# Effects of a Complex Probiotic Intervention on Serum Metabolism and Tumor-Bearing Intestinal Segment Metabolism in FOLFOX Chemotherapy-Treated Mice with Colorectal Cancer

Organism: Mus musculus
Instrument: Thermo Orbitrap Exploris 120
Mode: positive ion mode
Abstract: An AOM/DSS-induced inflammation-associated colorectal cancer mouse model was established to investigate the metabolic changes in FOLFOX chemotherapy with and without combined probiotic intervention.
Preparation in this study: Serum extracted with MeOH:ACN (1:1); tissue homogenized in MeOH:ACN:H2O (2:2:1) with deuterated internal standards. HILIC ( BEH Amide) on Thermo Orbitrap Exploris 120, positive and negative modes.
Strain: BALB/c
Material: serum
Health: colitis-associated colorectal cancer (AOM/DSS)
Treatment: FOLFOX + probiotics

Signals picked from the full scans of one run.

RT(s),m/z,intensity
224,432.221,1.2e6
224,464.117,4.0e5
224,101.060,3.6e5
224,188.176,1.5e5
224,171.088,1.4e5
224,492.669,6.7e5
224,161.130,3.9e5
224,383.069,3.6e5
224,198.974,1.9e5
224,236.993,1.9e5
224,584.472,1.3e5
224,205.086,1.2e5
225,780.282,3.2e6
225,705.245,3.2e6
225,361.087,3.1e6
225,336.087,2.7e6
225,404.130,2.1e6
225,483.186,2.1e6
225,125.000,1.8e6
225,622.172,1.8e6
225,530.187,1.8e6
225,521.181,1.5e6
225,386.120,1.5e6
225,621.220,1.5e6
225,384.065,1.4e6
225,501.197,1.1e6
225,579.683,1.1e6
225,283.110,1.0e6
225,261.605,8.8e5
225,240.099,7.4e5
225,619.194,6.8e5
225,426.113,6.5e5
225,559.178,6.3e5
225,124.997,6.0e5
225,403.134,5.4e5
225,86.095,5.3e5
225,71.072,5.3e5
225,408.643,5.0e5
225,530.689,5.0e5
225,344.073,4.6e5
225,86.097,3.6e5
225,90.034,3.6e5
225,98.985,3.2e5
225,368.109,2.8e5
225,98.982,2.7e5
225,486.221,2.5e5
225,134.300,2.2e5
225,689.325,2.1e5
225,166.063,2.1e5
225,71.073,2.0e5
225,407.116,1.9e5
225,526.432,1.6e5
225,98.975,1.6e5
225,614.484,1.4e5
225,142.035,9.8e4
226,521.143,1.6e6
226,189.123,1.5e6
226,539.154,1.1e6
226,385.124,4.3e5
226,360.124,3.9e5
226,225.100,3.8e5
226,440.061,3.4e5
226,533.121,2.8e5
226,167.010,2.7e5
226,414.186,2.3e5
226,227.081,2.1e5
226,684.203,1.6e5
226,433.224,1.3e5
226,342.114,1.3e5
226,616.227,1.2e5
226,524.370,1.1e5
226,482.406,9.7e4
226,612.183,9.5e4
226,506.278,9.5e4
227,276.144,1.3e6
227,266.076,1.1e6
227,400.196,7.7e5
227,188.992,7.0e5
227,473.142,7.0e5
227,282.050,6.4e5
227,416.117,5.2e5
227,286.151,4.6e5
227,365.069,3.9e5
227,434.128,2.2e5
227,191.040,9.4e5
227,388.160,4.5e5
227,359.092,2.3e5
227,147.084,1.8e5
227,128.082,6.1e4
228,225.207,4.5e5
228,111.055,2.5e5
228,255.098,1.9e5
228,148.074,1.9e5
228,87.055,1.3e5
228,165.051,1.3e5
228,126.103,1.3e5
228,203.150,1.2e5
228,98.071,1.2e5
228,212.101,1.0e5
228,402.098,9.6e4
228,85.132,8.3e4
228,207.014,7.9e4
228,177.025,7.5e4
228,163.116,6.9e4
228,92.037,6.6e4
228,85.076,6.5e4
228,213.022,6.2e4
228,171.077,5.3e4
229,169.058,2.1e6
229,84.044,1.7e6
229,216.063,7.3e5
229,106.050,6.9e5
229,133.061,4.1e5
229,172.083,2.8e5
229,238.045,2.7e5
229,260.027,2.3e5
229,151.048,2.2e5
229,176.093,2.1e5
229,152.032,2.0e5
229,147.069,1.5e5
229,149.080,1.3e5
229,276.195,1.3e5
229,215.139,1.2e5
229,109.076,1.1e5
229,477.170,1.0e5
229,147.086,8.8e4
229,116.082,7.7e4
229,130.056,7.7e4
229,211.144,7.6e4
229,281.106,7.6e4
229,198.112,6.6e4
229,132.054,5.9e4
229,176.114,5.9e4
229,188.035,5.8e4
229,322.107,5.7e4
229,332.170,1.6e6
229,172.096,1.2e5
229,255.065,1.1e5
229,365.105,1.0e5
229,459.287,9.7e4
229,265.116,6.0e4
230,288.144,1.5e6
230,220.067,4.2e5
230,113.082,2.4e5
230,141.077,1.3e5
230,388.118,9.5e4
230,91.050,9.0e4
230,236.041,8.0e4
230,158.092,6.2e4
230,141.066,6.1e4
230,177.100,6.0e4
230,140.057,5.8e4
230,76.076,5.3e4
231,159.076,2.6e6
231,192.098,2.2e5
231,113.071,2.0e5
231,96.056,9.9e4
231,173.071,6.6e4
231,181.058,6.3e4
231,130.045,5.8e4
232,115.087,1.6e5
232,310.154,1.1e5
232,127.098,7.3e4
232,167.022,5.8e4
232,199.082,5.4e4
233,214.059,1.7e6
233,418.193,1.6e6
233,383.204,5.7e5
233,102.055,5.7e5
233,185.032,5.4e5
233,357.213,5.1e5
233,136.064,4.7e5
233,171.096,4.5e5
233,214.006,2.5e5
233,192.024,2.5e5
233,133.097,2.2e5
233,89.055,2.1e5
233,375.099,1.8e5
233,107.065,1.4e5
233,220.020,1.2e5
233,382.057,1.1e5
233,139.062,1.1e5
233,229.129,1.1e5
233,360.076,1.0e5
233,157.061,9.3e4
233,383.041,8.8e4
233,159.088,8.8e4
233,361.059,8.5e4
233,446.136,8.2e4
233,155.043,8.0e4
233,389.055,7.9e4
233,176.116,7.6e4
233,389.102,7.6e4
233,153.071,6.9e4
233,411.084,6.7e4
233,388.071,6.0e4
233,298.983,5.6e4
233,130.044,5.4e4
233,241.095,5.4e4
233,203.139,8.6e5
